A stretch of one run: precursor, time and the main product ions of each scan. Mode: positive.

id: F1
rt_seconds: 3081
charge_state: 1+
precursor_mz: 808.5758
m/z | Rel. Int. [%]
:-: | :-:
184.0906 | 100
185.0504 | 27
186.0917 | 8
227.2222 | 9
255.2620 | 4
283.3040 | 15

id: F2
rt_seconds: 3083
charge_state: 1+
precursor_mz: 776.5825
m/z | Rel. Int. [%]
:-: | :-:
184.0150 | 100
577.6830 | 3
591.6841 | 20
635.6404 | 51
733.5902 | 3
758.7507 | 5

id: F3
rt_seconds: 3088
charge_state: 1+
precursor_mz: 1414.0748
m/z | Rel. Int. [%]
:-: | :-:
706.7245 | 84
707.6881 | 100
708.6638 | 27
720.6903 | 12
721.6945 | 14
722.6927 | 4
889.7946 | 4
890.7849 | 7
1354.2677 | 4

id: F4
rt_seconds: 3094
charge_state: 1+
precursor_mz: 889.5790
m/z | Rel. Int. [%]
:-: | :-:
102.1034 | 5
106.9246 | 6
146.9805 | 6
184.0732 | 100
188.9889 | 6
233.0687 | 29
289.2541 | 13
298.9927 | 8
341.3068 | 12
345.2790 | 11
621.4878 | 9
629.5464 | 8
640.7245 | 6
853.5731 | 6

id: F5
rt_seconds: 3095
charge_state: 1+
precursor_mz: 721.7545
m/z | Rel. Int. [%]
:-: | :-:
184.0731 | 100
185.0769 | 21
186.0775 | 15
198.0887 | 5

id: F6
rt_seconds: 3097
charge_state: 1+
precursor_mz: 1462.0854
m/z | Rel. Int. [%]
:-: | :-:
706.6700 | 80
720.7075 | 12
756.6821 | 100
757.7833 | 3
770.7263 | 14
889.7229 | 5
939.8096 | 5
1403.2418 | 6

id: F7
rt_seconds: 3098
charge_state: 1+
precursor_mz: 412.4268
m/z | Rel. Int. [%]
:-: | :-:
267.2666 | 6
298.1314 | 5
300.3553 | 36
301.2576 | 28
305.1760 | 5
313.3690 | 4
324.3753 | 4
328.3344 | 4
376.3974 | 8
377.3914 | 7
378.4309 | 5
384.4319 | 17
394.4446 | 100
395.4235 | 91

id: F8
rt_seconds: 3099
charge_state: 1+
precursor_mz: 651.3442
m/z | Rel. Int. [%]
:-: | :-:
295.3357 | 92
322.0751 | 44
594.5140 | 4
595.5293 | 5
632.8268 | 11
633.7568 | 25
634.4320 | 100

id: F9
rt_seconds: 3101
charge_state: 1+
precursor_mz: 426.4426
m/z | Rel. Int. [%]
:-: | :-:
408.4797 | 100
409.3806 | 15

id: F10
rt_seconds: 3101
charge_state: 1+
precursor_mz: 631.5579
m/z | Rel. Int. [%]
:-: | :-:
163.1849 | 17
189.1705 | 13
268.2999 | 25
272.2952 | 12
289.2942 | 26
290.3627 | 33
342.3946 | 19
345.3424 | 74
346.3660 | 100
347.3436 | 62
556.7287 | 13
557.6779 | 21
575.6360 | 14
613.6604 | 45

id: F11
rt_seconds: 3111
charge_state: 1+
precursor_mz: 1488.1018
m/z | Rel. Int. [%]
:-: | :-:
706.7147 | 80
707.7251 | 8
720.8221 | 13
732.7289 | 13
744.8439 | 5
756.7793 | 17
780.7375 | 9
781.7568 | 11
782.7705 | 100
783.7734 | 3
796.7841 | 16
889.7760 | 5
965.7325 | 7
1429.3092 | 8

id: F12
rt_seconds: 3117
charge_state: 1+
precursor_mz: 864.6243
m/z | Rel. Int. [%]
:-: | :-:
540.7057 | 30
609.7772 | 5
679.7579 | 37
702.8989 | 3
732.7246 | 17
733.8118 | 100
806.8899 | 5
832.8726 | 5
846.8535 | 8

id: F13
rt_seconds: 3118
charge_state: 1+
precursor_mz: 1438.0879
m/z | Rel. Int. [%]
:-: | :-:
706.6755 | 93
707.7141 | 4
720.7074 | 13
731.8627 | 4
732.7218 | 100
746.7507 | 12
889.7789 | 6
915.7770 | 7
1379.2606 | 6

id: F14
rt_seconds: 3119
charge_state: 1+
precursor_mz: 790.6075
m/z | Rel. Int. [%]
:-: | :-:
184.0884 | 8
603.7214 | 10
604.7396 | 15
605.7156 | 100
649.6959 | 93
731.7618 | 4
732.7268 | 12
772.8853 | 4

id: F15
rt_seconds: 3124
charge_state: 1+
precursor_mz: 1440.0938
m/z | Rel. Int. [%]
:-: | :-:
706.7000 | 80
707.7012 | 86
708.6696 | 23
720.7250 | 11
721.7397 | 12
732.7084 | 84
733.7231 | 100
734.7968 | 26
746.7137 | 11
747.7261 | 16
748.6951 | 5
890.7865 | 6
916.7483 | 7
1380.2830 | 7

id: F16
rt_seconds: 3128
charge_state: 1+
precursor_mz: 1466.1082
m/z | Rel. Int. [%]
:-: | :-:
732.7720 | 88
733.7100 | 100
734.6759 | 22
746.7307 | 13
747.7351 | 15
748.7469 | 3
915.8276 | 4
916.8113 | 7
1406.3077 | 4

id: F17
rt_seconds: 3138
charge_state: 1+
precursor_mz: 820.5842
m/z | Rel. Int. [%]
:-: | :-:
184.0801 | 100
628.7858 | 13
761.6804 | 30
802.9565 | 4

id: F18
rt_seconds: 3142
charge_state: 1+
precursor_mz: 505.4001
m/z | Rel. Int. [%]
:-: | :-:
266.3072 | 13
282.1674 | 6
283.1613 | 19
375.4119 | 6
417.0832 | 6
445.6516 | 10
447.4741 | 8
449.5162 | 18
459.7535 | 6
461.4731 | 6
486.9039 | 7
487.6584 | 100
488.4872 | 13
497.0378 | 11

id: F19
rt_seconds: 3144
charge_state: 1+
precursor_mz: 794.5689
m/z | Rel. Int. [%]
:-: | :-:
184.0926 | 100
611.5854 | 12
735.6001 | 14

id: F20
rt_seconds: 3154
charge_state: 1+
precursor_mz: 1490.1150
m/z | Rel. Int. [%]
:-: | :-:
732.7106 | 97
733.7023 | 8
746.7250 | 14
756.7531 | 8
757.7917 | 12
758.7288 | 100
772.7610 | 14
915.8145 | 6
941.9012 | 6
1431.2852 | 5

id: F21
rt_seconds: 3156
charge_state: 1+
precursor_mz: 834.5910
m/z | Rel. Int. [%]
:-: | :-:
184.0955 | 100
185.0719 | 24
186.1171 | 9
355.1158 | 4
649.7041 | 17
747.7283 | 5

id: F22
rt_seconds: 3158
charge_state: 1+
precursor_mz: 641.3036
m/z | Rel. Int. [%]
:-: | :-:
267.2557 | 58
340.0830 | 23
368.4409 | 7
623.0484 | 6
624.3340 | 100

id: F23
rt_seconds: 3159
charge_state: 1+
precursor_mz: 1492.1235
m/z | Rel. Int. [%]
:-: | :-:
732.7634 | 83
733.7415 | 89
734.7114 | 20
746.7789 | 11
747.7689 | 14
758.8036 | 83
759.7711 | 100
760.7589 | 26
772.7750 | 12
773.7692 | 16
774.7975 | 5
916.8295 | 5
942.8728 | 7
1432.3810 | 8

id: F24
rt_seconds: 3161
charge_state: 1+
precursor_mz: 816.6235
m/z | Rel. Int. [%]
:-: | :-:
184.0393 | 13
603.6335 | 11
629.7797 | 11
630.6762 | 16
631.6849 | 100
632.4529 | 3
633.6929 | 8
675.6571 | 9
757.5345 | 41
758.6440 | 7
798.8746 | 6
799.7642 | 9

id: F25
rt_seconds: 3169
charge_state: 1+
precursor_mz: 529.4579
m/z | Rel. Int. [%]
:-: | :-:
412.4945 | 100
413.4117 | 5
440.6558 | 3
473.4054 | 6
511.5375 | 15
512.4174 | 8

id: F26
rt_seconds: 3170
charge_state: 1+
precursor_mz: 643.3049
m/z | Rel. Int. [%]
:-: | :-:
267.3329 | 31
340.1661 | 3
341.0774 | 4
342.1414 | 7
625.1957 | 7
626.3618 | 100

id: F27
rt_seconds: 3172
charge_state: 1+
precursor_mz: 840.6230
m/z | Rel. Int. [%]
:-: | :-:
106.9230 | 5
184.0730 | 100
190.0736 | 6
227.2006 | 10
273.1366 | 6
297.9791 | 6
299.2722 | 5
309.2787 | 12
449.2976 | 5
517.4138 | 6
592.3813 | 6
613.5703 | 5
637.1030 | 6
655.5580 | 15

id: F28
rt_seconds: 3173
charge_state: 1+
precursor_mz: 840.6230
m/z | Rel. Int. [%]
:-: | :-:
184.0573 | 3
653.7159 | 7
654.8534 | 10
655.7503 | 100
657.6611 | 4
699.6898 | 61
755.8270 | 3
782.8347 | 10
808.9373 | 4
822.8649 | 7

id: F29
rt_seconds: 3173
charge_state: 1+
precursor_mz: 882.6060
m/z | Rel. Int. [%]
:-: | :-:
184.0497 | 44
308.0053 | 15
311.3851 | 23
476.4791 | 8
597.1847 | 8
625.7433 | 15
627.6448 | 100
628.5326 | 7
725.8654 | 6
765.7472 | 17
822.8779 | 29
823.7781 | 20
864.1416 | 8
864.8259 | 22

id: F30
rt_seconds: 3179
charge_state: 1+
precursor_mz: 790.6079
m/z | Rel. Int. [%]
:-: | :-:
184.0038 | 32
227.2518 | 4
524.3770 | 4
577.6414 | 4
603.7489 | 7
604.7393 | 9
605.6710 | 81
649.6357 | 58
692.6887 | 4
732.6400 | 100
772.7438 | 7

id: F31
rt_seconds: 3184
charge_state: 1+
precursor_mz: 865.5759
m/z | Rel. Int. [%]
:-: | :-:
680.8359 | 12
732.8228 | 3
733.7601 | 35
734.7637 | 100
780.8544 | 4
848.1030 | 3

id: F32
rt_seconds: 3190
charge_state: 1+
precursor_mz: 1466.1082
m/z | Rel. Int. [%]
:-: | :-:
706.6823 | 9
707.7319 | 8
732.7596 | 90
733.7318 | 100
734.7108 | 25
746.7479 | 12
747.7461 | 17
748.7345 | 4
758.7460 | 10
759.7721 | 13
915.8671 | 4
916.8401 | 7
1406.3466 | 5

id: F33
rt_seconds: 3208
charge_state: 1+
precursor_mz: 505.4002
m/z | Rel. Int. [%]
:-: | :-:
165.1998 | 5
281.1252 | 6
283.1612 | 11
389.4043 | 5
445.5221 | 7
447.5229 | 7
449.3657 | 19
469.5306 | 10
473.5181 | 4
475.6929 | 8
477.6754 | 5
487.5565 | 100
488.4673 | 10
497.0526 | 10

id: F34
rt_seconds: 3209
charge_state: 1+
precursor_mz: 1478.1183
m/z | Rel. Int. [%]
:-: | :-:
720.6724 | 88
721.6949 | 33
732.7119 | 5
734.7283 | 11
735.7775 | 5
746.7217 | 5
758.7236 | 100
759.7255 | 45
772.7291 | 16
773.7106 | 6
903.7327 | 5
941.7787 | 6
1419.2997 | 5
1420.3745 | 4

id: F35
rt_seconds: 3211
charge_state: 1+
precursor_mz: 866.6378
m/z | Rel. Int. [%]
:-: | :-:
233.0894 | 7
577.5731 | 5
612.7695 | 13
654.0804 | 9
654.8253 | 21
677.7394 | 5
682.7039 | 55
750.8893 | 6
808.7197 | 16
809.7385 | 100
835.7976 | 39
837.2476 | 8
849.9249 | 15
850.9105 | 8

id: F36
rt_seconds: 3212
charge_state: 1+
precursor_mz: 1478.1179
m/z | Rel. Int. [%]
:-: | :-:
719.9678 | 3
720.7173 | 90
732.7812 | 6
734.7240 | 13
746.7655 | 6
758.7067 | 100
759.6954 | 4
772.7430 | 14
903.6945 | 6
941.7990 | 7
1419.3269 | 5

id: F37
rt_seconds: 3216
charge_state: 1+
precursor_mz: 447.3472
m/z | Rel. Int. [%]
:-: | :-:
99.1116 | 9
141.1036 | 55
149.0031 | 5
289.1445 | 100
307.2400 | 29
431.1616 | 7

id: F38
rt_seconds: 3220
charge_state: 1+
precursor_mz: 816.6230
m/z | Rel. Int. [%]
:-: | :-:
184.1034 | 11
603.7900 | 14
629.8206 | 12
630.7786 | 20
631.6837 | 100
675.7623 | 39
756.8521 | 3
757.7533 | 11
758.7838 | 28
798.9917 | 9

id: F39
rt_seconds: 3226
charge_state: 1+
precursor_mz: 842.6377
m/z | Rel. Int. [%]
:-: | :-:
184.1409 | 9
629.7471 | 6
655.7832 | 13
656.7720 | 18
657.7562 | 100
659.6625 | 5
783.0620 | 6
783.7510 | 23
784.7513 | 9
810.8977 | 3
812.6510 | 3
824.8142 | 12
825.8093 | 4

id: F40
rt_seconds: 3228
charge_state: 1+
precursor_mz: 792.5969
m/z | Rel. Int. [%]
:-: | :-:
184.0134 | 80
605.7024 | 7
606.7203 | 9
607.6617 | 55
649.6616 | 7
650.7188 | 12
651.6633 | 100
733.6372 | 4

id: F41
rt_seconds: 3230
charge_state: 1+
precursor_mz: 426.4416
m/z | Rel. Int. [%]
:-: | :-:
174.1897 | 26
212.2405 | 31
221.1120 | 26
245.2721 | 24
259.2892 | 100
324.3922 | 23
353.1967 | 36
368.4228 | 26
370.3452 | 89
390.3264 | 26
398.4584 | 23
403.9567 | 36
411.2756 | 20
418.5143 | 21

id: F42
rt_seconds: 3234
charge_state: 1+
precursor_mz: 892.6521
m/z | Rel. Int. [%]
:-: | :-:
637.7181 | 51
707.8469 | 44
709.5955 | 27
756.7850 | 26
759.8307 | 27
760.7937 | 58
761.7532 | 100
807.7275 | 16
833.0763 | 17
834.8920 | 53
860.8790 | 29
874.8942 | 60
875.7074 | 21
881.4686 | 18

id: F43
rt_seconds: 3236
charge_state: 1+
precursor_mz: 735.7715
m/z | Rel. Int. [%]
:-: | :-:
184.0732 | 100
185.0769 | 25
186.0778 | 24
187.0813 | 6
368.3887 | 61
369.3918 | 61
387.2895 | 6

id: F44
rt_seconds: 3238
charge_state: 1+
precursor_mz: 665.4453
m/z | Rel. Int. [%]
:-: | :-:
111.0800 | 5
112.1279 | 5
184.0732 | 100
185.0767 | 11
305.2120 | 5
309.2779 | 44
371.0368 | 6
485.7391 | 5
488.4369 | 5
496.2742 | 8
497.2811 | 11
547.7774 | 7
553.2748 | 8
665.4406 | 19

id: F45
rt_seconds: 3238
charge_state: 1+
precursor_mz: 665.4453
m/z | Rel. Int. [%]
:-: | :-:
184.0611 | 39
524.7432 | 13
553.4894 | 10
605.6545 | 10
606.7970 | 12
607.6105 | 35
608.5462 | 53
609.5117 | 83
610.1504 | 9
629.8500 | 16
630.7962 | 38
646.7928 | 28
647.7269 | 100
648.7302 | 22

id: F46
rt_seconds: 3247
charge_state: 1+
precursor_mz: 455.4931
m/z | Rel. Int. [%]
:-: | :-:
109.1005 | 8
114.0914 | 67
115.0946 | 15
123.1165 | 13
187.1434 | 28
268.2981 | 14
336.3649 | 10
337.3656 | 54
353.3974 | 45
355.3768 | 15
395.4070 | 100
399.1369 | 23
399.4021 | 9
425.4532 | 13

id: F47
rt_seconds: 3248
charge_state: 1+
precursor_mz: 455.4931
m/z | Rel. Int. [%]
:-: | :-:
187.1493 | 10
203.2013 | 4
394.4818 | 8
395.4593 | 100
396.4228 | 4
397.4459 | 8
399.3508 | 5
420.5012 | 20
427.4724 | 3
437.4166 | 32
438.4511 | 21

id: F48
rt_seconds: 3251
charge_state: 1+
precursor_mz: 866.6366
m/z | Rel. Int. [%]
:-: | :-:
184.2244 | 5
480.3706 | 4
504.7397 | 5
611.7661 | 24
653.6328 | 5
681.8165 | 100
725.6956 | 13
749.8850 | 5
781.7511 | 4
806.8118 | 7
808.7936 | 15
834.9048 | 4
848.8197 | 21
849.7091 | 7

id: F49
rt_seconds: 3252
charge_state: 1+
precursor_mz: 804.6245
m/z | Rel. Int. [%]
:-: | :-:
146.9817 | 15
179.9819 | 6
184.0732 | 100
599.5010 | 7
621.4837 | 32
745.4739 | 5

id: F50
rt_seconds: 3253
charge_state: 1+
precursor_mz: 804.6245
m/z | Rel. Int. [%]
:-: | :-:
184.1224 | 11
591.6387 | 7
605.7316 | 5
619.8088 | 6
621.6954 | 16
663.6294 | 20
744.7692 | 3
745.6416 | 100
746.7546 | 6
761.6118 | 54
786.8134 | 5

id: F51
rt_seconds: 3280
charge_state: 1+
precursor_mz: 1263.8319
m/z | Rel. Int. [%]
:-: | :-:
308.1741 | 22
492.3884 | 26
541.4611 | 22
631.7222 | 22
717.3782 | 28
767.7279 | 26
956.9088 | 76
971.8866 | 35
973.1091 | 100
1174.9918 | 23
1221.6587 | 38
1227.9950 | 26
1246.1757 | 23
1249.1222 | 27

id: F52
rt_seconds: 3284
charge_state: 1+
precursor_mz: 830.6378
m/z | Rel. Int. [%]
:-: | :-:
146.9817 | 60
184.0733 | 32
246.0886 | 16
247.0922 | 8
341.3054 | 5
625.5189 | 18
647.5009 | 100
771.4926 | 11

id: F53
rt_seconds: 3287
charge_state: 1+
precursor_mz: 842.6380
m/z | Rel. Int. [%]
:-: | :-:
115.0461 | 6
184.0731 | 100
227.2003 | 19
255.2299 | 13
339.0267 | 7
434.8202 | 6
442.0847 | 6
451.8896 | 6
585.9375 | 7
628.4462 | 6
631.1434 | 6
659.5008 | 20
690.2781 | 6
815.9375 | 6

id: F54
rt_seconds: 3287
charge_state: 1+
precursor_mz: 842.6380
m/z | Rel. Int. [%]
:-: | :-:
255.2698 | 7
311.3024 | 5
576.8376 | 9
629.7017 | 4
655.7564 | 9
656.7855 | 19
657.7358 | 100
659.7899 | 7
701.6377 | 40
783.6318 | 23
784.7416 | 21
810.9198 | 5
824.8521 | 13
825.9448 | 4

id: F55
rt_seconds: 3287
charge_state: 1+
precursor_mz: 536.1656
m/z | Rel. Int. [%]
:-: | :-:
149.0450 | 54
167.0556 | 17
221.0844 | 11
223.0636 | 10
225.0430 | 5
239.0950 | 7
281.0514 | 60
299.0620 | 100
326.9659 | 5
341.0181 | 8
344.9767 | 27
355.0700 | 3
359.0289 | 17
415.0369 | 40

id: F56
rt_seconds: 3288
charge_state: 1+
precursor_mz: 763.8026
m/z | Rel. Int. [%]
:-: | :-:
124.9998 | 5
184.0732 | 100
185.0769 | 16
186.0771 | 3
382.4042 | 83

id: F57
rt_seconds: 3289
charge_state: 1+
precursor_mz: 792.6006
m/z | Rel. Int. [%]
:-: | :-:
184.0388 | 58
264.3021 | 6
607.6963 | 20
612.7423 | 14
630.7805 | 4
651.6710 | 100
652.4662 | 4

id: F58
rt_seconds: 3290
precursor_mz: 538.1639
m/z | Rel. Int. [%]
:-: | :-:
149.0448 | 63
151.0415 | 18
167.0553 | 20
281.0510 | 48
282.0513 | 22
283.0481 | 53
299.0615 | 84
300.0621 | 40
301.0588 | 98
346.9741 | 16
361.0258 | 22
416.0370 | 17
417.0344 | 100
505.1057 | 24

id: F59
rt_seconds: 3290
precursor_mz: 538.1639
m/z | Rel. Int. [%]
:-: | :-:
281.1079 | 8
282.1001 | 5
283.0962 | 10
504.3135 | 3
505.2512 | 38
520.3917 | 12
521.2558 | 100

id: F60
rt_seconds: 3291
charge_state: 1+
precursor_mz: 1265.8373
m/z | Rel. Int. [%]
:-: | :-:
309.3594 | 100
310.2968 | 26
506.6876 | 26
609.5073 | 20
658.7559 | 18
681.8280 | 43
749.7883 | 24
793.8448 | 38
964.3435 | 17
1000.1141 | 21
1133.8843 | 26
1178.1320 | 37
1201.1288 | 20
1248.2407 | 85

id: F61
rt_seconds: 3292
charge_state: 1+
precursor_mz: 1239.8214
m/z | Rel. Int. [%]
:-: | :-:
297.1831 | 52
603.6250 | 69
637.3767 | 66
643.5375 | 53
692.5703 | 74
826.8182 | 63
966.8594 | 100
1027.1423 | 69
1078.2350 | 77
1108.9978 | 50
1113.0938 | 74
1121.8217 | 87
1140.1505 | 73
1222.2490 | 100

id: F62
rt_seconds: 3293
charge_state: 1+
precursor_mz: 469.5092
m/z | Rel. Int. [%]
:-: | :-:
109.1008 | 33
122.0121 | 24
151.1299 | 24
222.9663 | 25
256.9901 | 26
292.9168 | 25
296.3208 | 28
329.1722 | 100
356.9772 | 26
372.3565 | 43
380.1078 | 25
423.3848 | 30
451.4263 | 32
463.1806 | 24

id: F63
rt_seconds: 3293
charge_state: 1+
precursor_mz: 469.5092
m/z | Rel. Int. [%]
:-: | :-:
215.2580 | 3
217.2053 | 6
329.2862 | 20
330.2732 | 3
380.7723 | 5
382.2353 | 4
396.7518 | 5
411.4951 | 7
433.9431 | 5
437.5181 | 10
439.8540 | 4
452.5193 | 100
461.0310 | 6

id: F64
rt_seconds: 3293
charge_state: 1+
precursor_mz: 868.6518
m/z | Rel. Int. [%]
:-: | :-:
95.0855 | 9
184.0732 | 100
246.0882 | 16
247.2204 | 5
262.0508 | 6
262.0835 | 23
307.2627 | 93
324.8335 | 5
337.2990 | 5
360.9400 | 5
452.4979 | 5
528.1456 | 5
544.4310 | 5
685.5084 | 6

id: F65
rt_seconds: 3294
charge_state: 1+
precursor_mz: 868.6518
m/z | Rel. Int. [%]
:-: | :-:
262.0742 | 20
307.2645 | 90
612.6722 | 25
613.7662 | 52
627.6837 | 24
655.7548 | 17
683.7867 | 94
685.5940 | 14
808.6768 | 55
809.7084 | 39
810.7640 | 100
836.8186 | 14
850.9966 | 66
851.8507 | 27

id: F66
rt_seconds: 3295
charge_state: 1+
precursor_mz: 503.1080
m/z | Rel. Int. [%]
:-: | :-:
147.0656 | 4
149.0448 | 100
167.0554 | 32
221.0840 | 19
239.0947 | 14
281.0511 | 49
299.0617 | 90
326.9654 | 9
341.0177 | 12
344.9763 | 49
359.0285 | 25
415.0363 | 46

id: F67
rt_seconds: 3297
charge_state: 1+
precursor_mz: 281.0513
m/z | Rel. Int. [%]
:-: | :-:
66.9463 | 23
109.1298 | 23
137.0502 | 46
151.1135 | 46
153.1361 | 38
166.2113 | 34
181.2298 | 32
206.2203 | 39
207.2333 | 100
211.2516 | 36
219.2186 | 30
223.2824 | 57
245.2737 | 50
253.2665 | 24

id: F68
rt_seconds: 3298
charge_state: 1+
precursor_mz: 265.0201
m/z | Rel. Int. [%]
:-: | :-:
132.0878 | 43
133.1052 | 37
134.1495 | 5
135.1465 | 8
149.1605 | 9
163.1248 | 4
193.2110 | 3
207.2410 | 6
209.1923 | 9
247.2002 | 100
247.9548 | 5

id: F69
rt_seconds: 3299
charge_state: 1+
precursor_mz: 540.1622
m/z | Rel. Int. [%]
:-: | :-:
149.0448 | 51
151.0415 | 39
167.0553 | 17
283.0481 | 55
284.0482 | 19
285.0455 | 21
299.0615 | 27
300.0622 | 24
301.0585 | 100
302.0592 | 35
303.0561 | 44
348.9708 | 16
417.0348 | 18
419.0324 | 70

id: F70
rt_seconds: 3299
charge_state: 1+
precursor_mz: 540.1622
m/z | Rel. Int. [%]
:-: | :-:
282.1051 | 4
283.0985 | 11
284.1538 | 4
285.0787 | 5
506.2471 | 6
507.2140 | 38
522.3159 | 21
523.2578 | 100

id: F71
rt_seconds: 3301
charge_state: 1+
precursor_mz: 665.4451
m/z | Rel. Int. [%]
:-: | :-:
184.1220 | 10
552.5513 | 7
553.4658 | 17
590.5744 | 6
605.7919 | 7
607.5859 | 28
608.6566 | 20
609.6741 | 100
629.7745 | 18
630.7336 | 36
633.6853 | 8
647.0015 | 39
647.8008 | 73
648.6917 | 21

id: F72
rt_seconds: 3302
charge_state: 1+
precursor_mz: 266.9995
m/z | Rel. Int. [%]
:-: | :-:
95.0857 | 100
123.0810 | 68
169.0865 | 75
207.1869 | 69
224.9790 | 91

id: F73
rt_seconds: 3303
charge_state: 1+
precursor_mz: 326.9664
m/z | Rel. Int. [%]
:-: | :-:
98.9844 | 5
137.0232 | 1
153.0698 | 5
171.0807 | 1
215.0699 | 2
228.0937 | 1
229.1012 | 2
233.0362 | 8
251.0466 | 4
296.9163 | 1
309.0677 | 1
311.9407 | 3
326.9649 | 100

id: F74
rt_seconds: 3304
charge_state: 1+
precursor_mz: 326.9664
m/z | Rel. Int. [%]
:-: | :-:
127.0874 | 9
133.1483 | 5
169.0847 | 4
175.0337 | 11
246.1900 | 3
250.9937 | 100
251.8516 | 4
265.1429 | 4
271.2400 | 6
283.2146 | 6
291.2905 | 4
308.3818 | 9
309.3188 | 30

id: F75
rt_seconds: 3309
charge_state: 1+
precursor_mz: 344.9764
m/z | Rel. Int. [%]
:-: | :-:
97.1206 | 7
101.0190 | 7
137.1716 | 6
219.2303 | 8
247.1813 | 6
252.2756 | 6
256.0962 | 9
271.1457 | 9
285.2645 | 9
287.2946 | 23
289.2983 | 10
313.3058 | 6
327.3983 | 100
328.3776 | 34

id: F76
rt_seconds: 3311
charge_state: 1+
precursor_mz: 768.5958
m/z | Rel. Int. [%]
:-: | :-:
184.1423 | 49
185.1088 | 5
585.6826 | 3
625.7521 | 3
626.7906 | 9
627.7070 | 100
628.3876 | 4
709.6886 | 16

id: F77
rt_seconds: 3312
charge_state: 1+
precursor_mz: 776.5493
m/z | Rel. Int. [%]
:-: | :-:
91.0542 | 5
93.0699 | 4
95.0852 | 4
105.0701 | 4
117.0698 | 3
119.0856 | 5
120.9657 | 5
124.9999 | 7
131.0862 | 3
184.0731 | 100
185.0767 | 30
186.0777 | 24
292.3012 | 4
293.3036 | 5

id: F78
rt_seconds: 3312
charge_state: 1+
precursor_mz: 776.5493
m/z | Rel. Int. [%]
:-: | :-:
184.0702 | 13
185.0706 | 6
186.1342 | 5
385.3727 | 18
386.3828 | 33
387.3759 | 22
390.3719 | 75
391.3576 | 100
392.3466 | 51
591.7034 | 7
635.6639 | 5
733.6544 | 5
757.6898 | 13
758.7074 | 38

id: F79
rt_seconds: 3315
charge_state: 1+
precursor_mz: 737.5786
m/z | Rel. Int. [%]
:-: | :-:
184.0732 | 100
185.0768 | 35
186.0776 | 28
187.0813 | 3

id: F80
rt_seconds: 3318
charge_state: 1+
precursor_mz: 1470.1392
m/z | Rel. Int. [%]
:-: | :-:
734.8490 | 94
735.7557 | 100
736.7139 | 24
748.7810 | 13
749.7742 | 16
750.7659 | 4
917.8229 | 5
918.8674 | 7
1410.3334 | 4

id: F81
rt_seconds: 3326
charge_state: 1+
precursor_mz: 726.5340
m/z | Rel. Int. [%]
:-: | :-:
361.3185 | 21
362.3288 | 35
363.3416 | 15
364.3106 | 90
365.3237 | 100
366.3130 | 39
601.7217 | 4
667.6049 | 13
707.6570 | 45
708.6782 | 49

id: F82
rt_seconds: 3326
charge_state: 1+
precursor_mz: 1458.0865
m/z | Rel. Int. [%]
:-: | :-:
719.9018 | 16
720.7755 | 13
721.8062 | 20
722.7803 | 5
734.7140 | 100
735.3796 | 7
736.9039 | 15
737.7681 | 15
742.7589 | 11
746.2268 | 11
757.7129 | 6
780.7399 | 6
796.0629 | 6
1316.3328 | 6

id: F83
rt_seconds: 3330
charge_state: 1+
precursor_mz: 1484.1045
m/z | Rel. Int. [%]
:-: | :-:
718.8265 | 8
719.7377 | 5
734.8834 | 9
735.8118 | 12
736.7382 | 24
737.7845 | 11
746.9738 | 6
747.8207 | 12
748.8452 | 12
749.7857 | 15
760.8016 | 100
761.7432 | 6
762.7954 | 12
768.8328 | 4

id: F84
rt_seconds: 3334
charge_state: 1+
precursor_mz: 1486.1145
m/z | Rel. Int. [%]
:-: | :-:
106.9262 | 7
184.0735 | 100
191.7847 | 5
193.1363 | 6
450.3294 | 6
515.3823 | 6
710.8751 | 6
721.5302 | 6
1159.6190 | 10
1185.2557 | 10
1215.0835 | 6
1220.4524 | 6
1234.3192 | 7
1269.2705 | 9

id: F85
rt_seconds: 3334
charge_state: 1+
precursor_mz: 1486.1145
m/z | Rel. Int. [%]
:-: | :-:
692.8381 | 6
717.6443 | 6
718.7561 | 36
721.1207 | 6
732.8020 | 6
749.7972 | 7
756.8604 | 19
760.8741 | 37
761.7784 | 100
762.7314 | 57
768.9056 | 64
769.7346 | 7
782.7584 | 13
1118.8422 | 6

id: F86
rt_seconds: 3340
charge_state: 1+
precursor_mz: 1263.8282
m/z | Rel. Int. [%]
:-: | :-:
481.4764 | 12
630.7855 | 19
637.6002 | 10
735.8486 | 15
760.7755 | 15
794.7867 | 27
838.1052 | 17
970.8944 | 45
971.9363 | 12
973.0394 | 100
1110.2152 | 13
1166.1005 | 10
1192.3685 | 20
1246.1497 | 13

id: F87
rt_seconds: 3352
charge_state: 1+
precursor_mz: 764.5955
m/z | Rel. Int. [%]
:-: | :-:
124.9999 | 3
184.0733 | 100
185.0769 | 41
186.0776 | 42
187.0810 | 12

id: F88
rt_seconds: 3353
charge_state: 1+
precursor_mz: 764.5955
m/z | Rel. Int. [%]
:-: | :-:
184.0924 | 100
185.1078 | 44
186.0814 | 41
187.0474 | 8
705.6947 | 3
721.6538 | 6

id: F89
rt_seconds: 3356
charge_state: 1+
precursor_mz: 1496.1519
m/z | Rel. Int. [%]
:-: | :-:
734.7505 | 79
735.7576 | 88
736.7482 | 18
748.7729 | 13
749.7743 | 12
760.7808 | 88
761.7574 | 100
762.7472 | 22
774.7548 | 11
775.7794 | 17
918.8268 | 6
943.8248 | 5
944.8577 | 8
1436.3997 | 7

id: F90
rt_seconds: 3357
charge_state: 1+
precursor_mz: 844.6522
m/z | Rel. Int. [%]
:-: | :-:
184.1147 | 18
506.5281 | 10
588.5036 | 7
589.7546 | 10
657.9319 | 10
659.7449 | 17
661.6872 | 15
703.8015 | 73
732.7518 | 9
784.7064 | 11
785.7129 | 100
786.8000 | 36
815.8239 | 11
826.8556 | 38

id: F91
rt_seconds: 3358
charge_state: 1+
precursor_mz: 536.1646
m/z | Rel. Int. [%]
:-: | :-:
149.0448 | 63
167.0553 | 21
221.0840 | 12
223.0634 | 8
225.0428 | 9
239.0947 | 8
281.0511 | 55
299.0617 | 100
326.9654 | 6
341.0177 | 6
344.9762 | 35
359.0284 | 13
415.0366 | 15
479.2708 | 8

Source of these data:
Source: Homo sapiens
Mass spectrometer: LTQ Orbitrap Velos
Study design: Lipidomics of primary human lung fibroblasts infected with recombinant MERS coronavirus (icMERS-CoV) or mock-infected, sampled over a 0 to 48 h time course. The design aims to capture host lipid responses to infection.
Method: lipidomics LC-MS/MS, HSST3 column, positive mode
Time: 48 h
Material: primary lung fibroblasts
Treatment: icMERS-CoV infection
Project: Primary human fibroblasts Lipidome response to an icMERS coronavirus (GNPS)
